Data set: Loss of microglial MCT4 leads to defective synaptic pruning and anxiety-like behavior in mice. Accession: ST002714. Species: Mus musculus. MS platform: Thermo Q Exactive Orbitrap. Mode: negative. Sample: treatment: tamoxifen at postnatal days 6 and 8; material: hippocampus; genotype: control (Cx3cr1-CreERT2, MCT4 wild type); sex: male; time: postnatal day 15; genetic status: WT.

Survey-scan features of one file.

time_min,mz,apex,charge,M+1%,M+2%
3.89,125.927,9.1e3,-,-,-
3.89,177.039,8.1e3,-,-,-
3.90,362.050,3.2e4,-,-,-
3.90,338.988,2.2e4,-,-,-
3.90,426.021,1.8e4,-,-,-
3.90,239.860,1.4e4,-,-,-
3.90,216.928,1.3e4,-,-,-
3.90,239.936,9.6e3,-,-,-
3.90,270.931,9.3e3,-,-,-
3.90,319.837,9.3e3,-,-,-
3.90,200.942,6.7e3,-,-,-
3.91,274.872,9.5e4,-,-,-
3.91,317.837,1.0e4,-,-,-
3.91,323.028,1.7e4,-,-,-
3.91,136.886,1.6e4,-,-,-
3.91,374.796,1.6e4,-,-,-
3.91,236.861,1.2e4,-,-,-
3.91,176.942,1.1e4,-,-,-
3.91,277.820,6.0e3,-,-,-
3.92,259.022,8.8e4,-,-,-
3.92,176.935,7.5e4,-,-,-
3.92,194.945,5.9e4,-,-,-
3.92,191.019,5.3e4,-,-,-
3.92,116.924,3.1e4,-,-,-
3.92,132.945,1.9e4,-,-,-
3.92,320.836,1.9e4,-,-,-
3.92,229.011,1.8e4,-,-,-
3.92,275.871,1.4e4,-,-,-
3.92,254.913,1.4e4,-,-,-
3.92,300.101,1.3e4,-,-,-
3.92,232.939,1.3e4,-,-,-
3.92,261.025,8.8e3,-,-,-
3.92,306.076,7.1e3,-,-,-
3.92,199.000,6.5e3,-,-,-
3.92,193.910,5.9e3,-,-,-
3.93,197.894,3.4e4,-,-,-
3.93,215.859,1.5e4,-,-,-
3.93,318.836,1.3e4,-,-,-
3.93,314.838,1.1e4,-,-,-
3.93,455.776,1.0e4,-,-,-
